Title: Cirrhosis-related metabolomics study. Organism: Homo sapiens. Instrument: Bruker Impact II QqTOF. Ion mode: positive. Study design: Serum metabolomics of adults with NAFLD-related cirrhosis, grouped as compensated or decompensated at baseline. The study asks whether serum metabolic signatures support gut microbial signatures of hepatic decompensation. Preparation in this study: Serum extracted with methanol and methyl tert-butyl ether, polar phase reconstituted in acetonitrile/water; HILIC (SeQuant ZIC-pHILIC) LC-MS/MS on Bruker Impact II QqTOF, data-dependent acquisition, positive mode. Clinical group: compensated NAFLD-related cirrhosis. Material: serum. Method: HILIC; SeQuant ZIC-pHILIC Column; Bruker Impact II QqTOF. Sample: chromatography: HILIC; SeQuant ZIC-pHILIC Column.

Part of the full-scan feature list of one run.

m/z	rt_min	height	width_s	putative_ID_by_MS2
476.278	6.03	3.0e3	86
459.252	6.03	2.6e3	86
437.267	6.08	4.0e3	93	C21H41O7P [M+H]+
428.278	6.13	6.5e3	86
435.251	6.22	8.0e3	86
393.241	6.37	6.5e3	89	C19H38O6P+
417.241	6.37	3.3e3	129
73.065	6.37	2.7e3	70
120.066	6.48	4.3e3	24
482.361	6.53	1.9e4	92	C24H53NO6P+
411.251	6.53	5.4e3	89
510.390	6.58	3.2e3	52
643.381	6.67	2.4e3	23
181.052	6.89	6.6e3	10
201.087	6.93	4.1e3	20
518.324	6.93	2.5e3	54
113.035	6.98	9.1e3	14
245.077	7.03	3.0e3	11
137.046	7.12	5.7e4	12
495.284	7.14	4.9e3	16
497.299	7.14	3.4e3	12
121.072	7.19	1.7e4	10
497.302	7.19	3.9e3	13
471.284	7.24	7.3e3	16
153.040	7.30	6.6e3	15
199.082	7.30	3.2e3	15
181.072	7.30	2.9e3	12
247.144	7.35	7.3e3	22	C14H19N2O2+
466.210	7.44	2.5e3	26
428.279	7.49	4.4e3	50
466.207	7.49	2.7e3	33
130.050	7.69	1.3e5	18	C5H8NO3+
84.045	7.69	7.7e3	18
152.032	7.69	4.4e3	15
259.092	7.69	3.9e3	18
178.086	7.69	3.2e3	15
170.118	7.69	2.8e3	18
158.118	7.74	2.3e4	18
112.040	7.79	3.4e3	15
132.102	7.88	2.4e4	13	C6H14NO2+
328.139	7.88	3.7e3	30	C15H22NO7+
144.102	8.00	6.6e4	12
130.087	8.00	8.0e3	14
187.071	8.05	7.3e4	16	C7H11N2O4+
373.136	8.05	1.3e4	13	C14H21N4O8+
597.316	8.05	2.6e3	16
76.039	8.09	2.5e3	16
169.060	8.13	2.4e3	22
118.086	8.17	1.3e6	14
235.165	8.17	1.1e5	12
204.087	8.17	2.7e3	21
245.077	8.24	5.0e3	11
130.086	8.35	4.4e4	11	C6H12NO2+
258.108	8.35	8.3e3	14
84.081	8.35	4.0e3	14
138.055	8.64	8.3e3	10	C7H8NO2+
153.075	8.69	2.9e3	10
104.071	8.74	2.5e4	12
134.027	8.74	5.3e3	13
168.069	8.74	2.5e3	41
166.086	8.93	9.5e5	15	C9H12NO2+
149.060	8.93	2.1e4	18
107.049	8.93	4.8e3	15
331.166	8.93	4.6e3	15	C18H23N2O4+
120.081	8.98	4.9e5	15	C8H10N+
103.055	8.98	1.3e4	15
131.049	8.98	1.1e4	15	C9H7O+
229.154	8.98	5.7e3	21
212.095	9.03	7.1e4	35	C7H18NO4S+
231.134	9.03	1.6e4	12	C10H19N2O4+
526.315	9.03	2.9e3	12
116.071	9.08	1.8e6	15	C5H10NO2+
70.065	9.08	1.1e5	15
327.159	9.08	1.2e4	18
138.052	9.08	7.9e3	12
148.097	9.18	1.4e4	15	C6H14NO3+
74.024	9.18	2.8e3	15
484.185	9.23	3.5e3	12
200.128	9.23	2.8e3	15
150.058	9.27	2.7e5	12	C5H12NO2S+
133.032	9.27	6.1e4	12
104.053	9.27	4.9e4	12
130.086	9.27	3.4e4	15
119.016	9.27	1.0e4	12
518.173	9.27	4.8e3	9
102.055	9.27	4.6e3	12
136.042	9.27	2.8e3	9
132.102	9.32	1.2e6	20
86.097	9.32	4.8e5	20
189.123	9.32	1.4e4	12
786.599	9.32	6.7e3	35	PC 36:2, C44H84NO8P [M+H]+
500.216	9.32	4.8e3	15
566.348	9.32	2.5e3	18
758.568	9.37	1.3e4	38	C42H81NO8P+
784.584	9.37	5.0e3	27
675.544	9.37	3.6e3	33
542.347	9.37	2.7e3	15
175.107	9.42	2.5e4	9
209.092	9.42	2.1e4	15	C10H13N2O3+
223.092	9.42	1.8e4	12	C7H15N2O6+
